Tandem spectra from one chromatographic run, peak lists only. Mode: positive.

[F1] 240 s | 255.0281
98.9859	44
116.9969	22
152.0619	28
152.9707	9
159.0178	22
165.0708	14
166.0749	12
167.0858	100
168.0873	18
170.9837	7

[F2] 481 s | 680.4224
123.0405	8
622.0486	8
677.4037	10
678.4127	11
680.4189	100

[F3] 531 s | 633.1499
181.0803	6
197.0788	5
271.1157	4
285.0095	4
355.0726	5
356.0760	7
357.0641	13
358.0734	4
633.1525	100

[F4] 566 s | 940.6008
415.1785	2
416.1793	2
473.2408	2
528.3030	3
529.3065	4
638.3090	3
639.3064	2
937.5825	7
938.5829	7
940.6002	100

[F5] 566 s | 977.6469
415.1756	88
471.2366	94
472.2371	31
527.2990	100
528.3008	45
563.2225	24
581.2392	45
637.3042	39
675.3566	30
731.4119	26

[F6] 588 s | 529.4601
123.0388	5
133.0860	10
137.0579	5
163.0726	5
181.0827	9
197.0765	9
209.0740	5
235.1313	6
527.4446	16
529.4578	100

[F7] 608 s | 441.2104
89.0598	76
123.0402	100
133.0853	82
181.0797	58
197.0822	58
209.0775	85
223.0951	64
233.1857	90
251.1252	54
255.1214	53

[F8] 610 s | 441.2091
89.0606	80
123.0405	100
137.0575	93
165.0546	78
179.0680	52
197.0793	64
221.1170	45
237.1091	60
249.1099	56
439.2331	58

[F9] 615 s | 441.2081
89.0586	86
121.0625	89
123.0419	100
138.0627	31
165.0873	34
210.0782	31
237.1099	70
251.1282	37
281.1335	38
309.1683	36

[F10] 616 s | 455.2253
114.0640	37
123.0403	36
137.0567	35
163.0716	49
193.0794	53
209.0778	100
221.1142	38
223.0952	48
295.1465	44
453.2031	39

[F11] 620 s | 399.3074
121.0632	18
123.0408	10
179.0694	7
181.0858	7
197.0789	7
209.0769	8
211.0936	6
271.1531	6
397.2176	6
399.3051	100

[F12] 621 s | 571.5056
89.0584	10
123.0404	18
133.0851	17
137.0541	9
181.0822	19
197.0761	9
237.1089	11
253.1047	9
569.4917	10
571.5043	100

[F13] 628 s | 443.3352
114.0643	8
121.0624	8
123.0401	12
179.0691	5
181.0836	7
237.1101	5
253.1004	9
255.1184	7
315.1797	7
443.3326	100

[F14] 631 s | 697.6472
121.0616	5
123.0405	12
167.0677	4
169.0877	5
223.0985	5
237.1075	5
249.1122	4
263.1265	6
329.1599	5
697.6486	100

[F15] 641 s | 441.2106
123.0432	86
137.0566	100
179.0679	90
181.0804	65
197.0788	64
209.0782	56
209.1192	56
223.0941	73
251.1250	67
439.2258	57

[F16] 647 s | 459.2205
123.0404	23
124.0466	6
137.0554	6
197.0755	12
237.1102	6
255.1189	6
269.1346	6
295.1520	7
457.3501	100

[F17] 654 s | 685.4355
609.4006	1
685.4353	100

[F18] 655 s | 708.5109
439.2033	15
495.2654	74
496.2670	21
551.3279	100
552.3313	31
607.3914	93
608.3937	44
663.4535	75
664.4566	35
708.5115	21

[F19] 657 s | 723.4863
495.2651	21
496.2672	8
551.3278	27
552.3330	10
607.3908	26
608.3945	12
663.4554	15
664.4597	6
685.4362	100
686.4405	31

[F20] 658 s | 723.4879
495.2659	18
496.2698	4
551.3304	18
552.3286	6
607.3928	17
608.3945	8
663.4531	11
664.4595	6
685.4361	100
686.4381	35

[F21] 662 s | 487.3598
123.0413	11
165.0941	5
181.0815	6
193.0825	5
209.0789	8
211.0928	7
233.1918	5
237.1076	11
323.1509	5
487.3611	100

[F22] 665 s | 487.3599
121.0629	5
123.0416	12
197.0783	13
209.0779	4
249.1475	4
267.1174	6
325.1642	6
485.2543	4
485.3656	6
487.3617	100

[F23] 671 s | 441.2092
123.0408	100
179.0670	50
193.0825	42
195.0966	48
197.0768	58
209.0786	54
223.0964	43
237.1073	65
267.1167	45
439.2335	60

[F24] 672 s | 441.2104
121.0622	92
123.0402	100
133.0838	63
137.0573	46
193.0823	73
197.0802	73
209.0796	77
235.1331	48
237.1138	50
439.2338	85

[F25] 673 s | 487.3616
123.0417	10
137.0559	6
197.0746	7
209.0788	7
352.1857	5
487.3621	100

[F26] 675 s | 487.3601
123.0399	16
136.0451	4
137.0544	6
181.0852	7
197.0784	5
209.0796	7
221.1097	4
255.1171	5
487.3587	100

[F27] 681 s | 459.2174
121.0611	9
123.0403	13
123.0772	5
165.0499	6
181.0825	10
183.0647	8
193.0846	7
223.0988	7
269.1331	6
457.3499	100

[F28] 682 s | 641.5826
123.0410	9
137.0563	13
181.0833	7
193.0824	6
209.0765	8
235.1260	6
237.1073	6
283.2630	16
421.2180	6
641.5844	100

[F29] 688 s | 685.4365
123.0451	5
180.0696	7
181.0830	11
197.0771	7
209.0787	8
233.1138	6
251.1204	7
253.1393	6
683.6310	25
685.4349	100

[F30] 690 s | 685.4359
123.0401	14
137.0603	6
181.0800	14
197.0737	7
209.0800	6
267.1181	7
307.1561	6
683.3620	6
683.6332	33
685.4355	100

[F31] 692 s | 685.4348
123.0420	11
137.0589	7
181.0798	7
195.0976	6
197.0726	6
237.1034	5
339.1425	5
349.1592	5
683.6282	22
685.4329	100

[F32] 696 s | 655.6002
123.0405	5
133.0880	3
193.0837	3
237.1061	3
253.1046	3
255.1170	4
279.1534	4
283.1099	4
653.5911	3
655.5995	100

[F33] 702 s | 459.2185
123.0403	13
123.0791	5
124.0425	6
137.0543	5
197.0744	6
237.1118	6
255.1167	6
295.1555	4
323.1418	6
457.3486	100

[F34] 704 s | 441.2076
121.0620	64
123.0387	100
137.0557	29
138.0606	28
179.0999	31
193.0807	40
195.0988	29
209.0788	47
237.1083	55
439.2260	49

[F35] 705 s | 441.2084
121.0617	52
123.0426	100
179.1018	42
181.0830	45
193.0842	29
209.0780	28
251.0820	37
251.1317	38
253.1016	29
267.1151	49

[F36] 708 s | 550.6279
123.0393	7
137.0574	12
179.0671	6
181.0820	6
197.0783	6
209.0763	6
211.0925	5
237.1085	5
351.1487	4
550.6259	100

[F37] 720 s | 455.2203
89.0591	35
123.0416	100
181.0838	48
193.0824	82
195.0993	34
209.0769	94
255.1157	40
267.1190	43
323.1431	34
453.2097	32

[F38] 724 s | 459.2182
123.0414	17
137.0547	11
181.0842	7
183.0612	10
197.0760	15
209.0808	8
255.1179	12
457.2419	8
457.3066	20
457.3478	100

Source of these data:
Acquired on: maXis
Run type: blank
Dataset: Urine Storage Study 5.16.22
Accession: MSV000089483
